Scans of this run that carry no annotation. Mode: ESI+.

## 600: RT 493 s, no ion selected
680.4645 / 64
681.4384 / 23
737.6182 / 16
738.5248 / 16
740.5450 / 16
765.5207 / 11
766.5757 / 100
767.5627 / 38
768.5784 / 15
788.5237 / 33
789.5580 / 13
794.5782 / 25
812.6237 / 15
814.5500 / 13
816.6174 / 28
817.6058 / 15
818.5539 / 13
819.6412 / 12

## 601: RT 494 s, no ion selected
680.4279 / 61
681.4602 / 18
737.5533 / 23
738.5762 / 19
740.5341 / 16
765.6249 / 12
766.5831 / 100
767.5709 / 40
768.6121 / 11
788.6711 / 28
789.5787 / 15
790.6307 / 11
792.6062 / 14
794.6195 / 19
812.5873 / 12
814.5349 / 13
816.6060 / 36
817.6312 / 15

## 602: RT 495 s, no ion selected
680.4465 / 51
681.5045 / 21
737.6261 / 19
738.5815 / 17
740.6254 / 20
765.6262 / 10
766.5721 / 100
767.6087 / 38
768.5911 / 12
788.6459 / 26
789.5589 / 12
790.5695 / 8
792.6364 / 10
794.6280 / 18
812.5832 / 11
814.5908 / 12
816.5996 / 27
817.5845 / 12

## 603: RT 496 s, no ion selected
680.4504 / 52
681.4556 / 21
737.5876 / 19
738.5499 / 14
739.5228 / 10
740.5836 / 20
765.5580 / 13
766.6668 / 100
767.5859 / 39
768.6740 / 13
788.5467 / 29
789.5558 / 13
792.5787 / 15
794.5981 / 19
812.5616 / 12
814.5884 / 12
816.5826 / 36
817.6591 / 12

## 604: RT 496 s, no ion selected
680.4434 / 62
681.4463 / 16
737.5833 / 17
738.5577 / 13
740.5779 / 15
765.5934 / 16
766.5699 / 100
767.5562 / 37
768.6210 / 12
788.6514 / 26
789.5762 / 10
792.5842 / 10
794.6223 / 19
795.5916 / 9
812.5735 / 11
814.5677 / 11
816.5914 / 23
817.6016 / 10

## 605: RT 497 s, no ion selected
680.4321 / 61
681.4557 / 23
737.5934 / 17
738.6071 / 17
740.6157 / 18
765.5849 / 13
766.5748 / 100
767.6169 / 39
768.5604 / 14
788.5320 / 27
789.5298 / 13
790.5203 / 8
792.5875 / 14
794.7399 / 22
812.5316 / 9
814.5858 / 15
816.6151 / 31
817.6908 / 16

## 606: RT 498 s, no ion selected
680.4390 / 63
681.4361 / 20
737.6041 / 22
738.5770 / 19
740.5389 / 23
765.5397 / 16
766.5637 / 100
767.5756 / 46
768.6132 / 14
788.5518 / 29
789.5352 / 16
792.5948 / 12
794.5896 / 22
795.6237 / 12
812.5706 / 12
814.5929 / 16
816.6167 / 36
817.6779 / 17

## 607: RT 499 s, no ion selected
680.4330 / 61
681.4498 / 21
737.6051 / 17
738.5325 / 18
740.5413 / 22
765.6226 / 12
766.5899 / 100
767.5976 / 40
768.6812 / 12
788.5531 / 28
789.5487 / 17
790.6033 / 12
792.6094 / 15
794.6077 / 19
812.5997 / 11
814.5916 / 13
816.6273 / 28
817.6263 / 14

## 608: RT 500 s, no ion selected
680.4332 / 67
681.4860 / 17
737.5770 / 18
738.5734 / 15
740.5588 / 19
765.5907 / 12
766.5741 / 100
767.6370 / 41
768.5571 / 13
788.5809 / 31
789.5312 / 18
792.5972 / 15
794.6270 / 19
795.6220 / 10
812.5557 / 11
814.6062 / 14
816.5901 / 29
817.6104 / 11

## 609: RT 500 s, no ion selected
680.4290 / 60
681.4642 / 22
737.6178 / 13
738.5883 / 14
740.5199 / 20
765.5997 / 14
766.5806 / 100
767.6006 / 34
768.5574 / 12
788.5800 / 28
789.5789 / 13
790.5612 / 10
792.5737 / 10
794.6131 / 19
812.5701 / 9
814.5555 / 15
816.6445 / 27
817.5988 / 9

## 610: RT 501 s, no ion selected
680.4426 / 56
681.4459 / 22
737.5359 / 14
738.5639 / 13
740.6803 / 18
765.5473 / 14
766.5720 / 100
767.5527 / 40
768.5500 / 14
788.6165 / 27
789.5919 / 12
792.5652 / 14
794.5995 / 23
795.5888 / 10
814.5490 / 12
815.5807 / 9
816.5591 / 33
817.6410 / 12

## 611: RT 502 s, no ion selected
680.4196 / 64
681.4323 / 25
737.5984 / 20
738.6052 / 18
740.5446 / 24
765.5979 / 11
766.5629 / 100
767.5797 / 40
768.5856 / 13
788.5558 / 36
789.5560 / 19
790.5918 / 11
792.6118 / 17
794.6412 / 23
795.5989 / 10
814.6165 / 14
816.5927 / 31
817.5980 / 14

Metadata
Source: Homo sapiens
Instrument: TSQ Altis
This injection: material: postmortem brain, Brodmann area 38; sample source: Brodmann area 38; treatment: /; chromatography: None (Direct infusion)
Project: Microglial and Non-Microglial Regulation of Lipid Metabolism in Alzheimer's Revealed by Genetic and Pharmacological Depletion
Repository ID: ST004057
